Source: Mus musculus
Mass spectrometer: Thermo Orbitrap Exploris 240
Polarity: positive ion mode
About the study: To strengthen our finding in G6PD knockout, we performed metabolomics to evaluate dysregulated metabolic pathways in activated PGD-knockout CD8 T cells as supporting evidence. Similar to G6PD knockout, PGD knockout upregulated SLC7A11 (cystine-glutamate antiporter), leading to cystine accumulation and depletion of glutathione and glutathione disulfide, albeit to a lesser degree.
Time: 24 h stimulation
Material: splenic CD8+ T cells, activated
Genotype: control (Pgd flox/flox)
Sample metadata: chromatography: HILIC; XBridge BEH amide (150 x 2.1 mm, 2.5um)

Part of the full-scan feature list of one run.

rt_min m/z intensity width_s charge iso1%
8.16 173.128 4.0e4 17 - -
8.18 151.096 6.7e5 72 1 6
8.18 189.073 2.2e5 27 - -
8.18 186.221 1.4e5 19 1 14
8.18 185.165 1.2e5 15 1 10
8.18 348.177 8.0e4 27 - -
8.18 182.056 5.7e4 6 - -
8.18 731.180 5.0e4 12 1 35
8.18 207.159 4.7e4 31 - -
8.18 193.143 4.3e4 31 - -
8.18 281.048 4.1e4 11 - -
8.18 279.159 3.9e4 122 - -
8.19 202.078 6.4e5 21 - -
8.19 157.133 5.5e5 23 1 7
8.19 135.102 4.2e5 17 1 5
8.19 381.112 1.6e5 9 1 21
8.19 210.196 1.1e5 15 - -
8.19 413.054 6.4e4 18 1 19
8.19 402.233 6.3e4 10 - -
8.19 749.190 5.8e4 10 1 39
8.19 373.062 5.8e4 18 - -
8.21 309.127 3.5e5 11 1 15
8.21 391.073 2.8e5 11 - -
8.21 133.086 2.5e5 21 1 4
8.21 160.043 2.2e5 12 - -
8.21 727.208 1.7e5 9 1 34
8.21 184.181 1.7e5 50 1 9
8.21 705.226 1.3e5 8 1 36
8.21 358.207 1.2e5 9 1 13
8.21 367.180 7.8e4 8 1 21
8.21 159.149 6.0e4 19 - -
8.21 182.165 5.4e4 17 - -
8.21 452.221 5.3e4 8 - -
8.21 190.107 5.2e4 6 - -
8.21 431.057 4.6e4 10 - -
8.21 191.164 3.8e4 19 - -
8.23 256.175 7.5e5 32 1 10
8.23 245.095 3.9e5 7 1 9
8.23 314.181 1.4e5 8 1 15
8.23 319.223 9.5e4 6 - -
8.23 177.112 8.6e4 18 - -
8.23 267.077 7.9e4 7 - -
8.23 370.040 5.9e4 12 1 28
8.23 310.168 5.2e4 57 - -
8.23 225.084 5.0e4 7 - -
8.23 506.278 4.9e4 35 - -
8.23 244.154 4.8e4 17 - -
8.23 710.201 4.6e4 13 - -
8.23 486.188 4.3e4 6 - -
8.23 451.047 3.9e4 17 - -
8.24 258.074 5.5e5 8 1 9
8.24 461.211 5.5e5 5 1 20
8.24 303.149 5.1e5 9 1 11
8.24 594.209 1.5e5 7 1 29
8.24 335.096 1.1e5 11 - -
8.24 202.107 9.0e4 7 - -
8.24 449.337 6.5e4 19 1 30
8.24 227.658 5.7e4 22 - -
8.24 297.154 4.6e4 7 - -
8.26 353.128 1.1e5 16 - -
8.26 270.154 7.8e4 9 - -
8.26 557.206 6.5e4 7 1 32
8.26 616.191 5.0e4 9 1 26
8.26 166.080 4.1e4 15 - -
8.26 376.188 4.0e4 6 - -
8.28 253.128 1.1e5 9 - -
8.28 298.186 3.9e4 13 - -
8.29 240.180 2.7e5 29 - -
8.29 264.082 8.0e4 13 - -
8.29 275.110 5.2e4 11 - -
8.29 424.191 4.8e4 11 - -
8.31 357.088 4.0e5 20 1 15
8.31 311.181 7.7e4 11 - -
8.33 166.081 7.6e4 14 - -
8.37 166.089 1.6e5 14 1 12
8.37 166.092 5.7e4 17 - -
8.37 195.127 5.1e4 12 - -
8.37 231.083 4.3e4 10 - -
8.37 243.053 4.3e4 14 - -
8.39 139.123 6.5e5 30 - -
8.39 284.207 1.4e5 99 1 11
8.39 227.079 8.2e4 10 - -
8.41 249.061 1.3e5 14 1 9
8.41 267.155 4.5e4 11 - -
8.43 287.021 2.6e5 17 1 8
8.43 131.049 1.8e5 19 1 6
8.43 149.060 1.4e5 18 1 7
8.44 210.050 2.8e5 29 1 7
8.44 282.027 2.6e5 18 1 10
8.44 274.106 9.6e4 108 - -
8.44 392.079 5.4e4 12 - -
8.44 397.111 5.1e4 16 1 22
8.44 246.074 4.4e4 110 - -
8.46 181.028 1.4e5 35 - -
8.46 166.082 6.9e4 10 1 15
8.48 250.042 5.6e4 17 - -
8.55 158.117 5.2e4 22 - -
8.55 208.990 4.7e4 33 - -
8.55 166.082 4.5e4 16 - -
8.57 140.002 4.0e5 35 - -
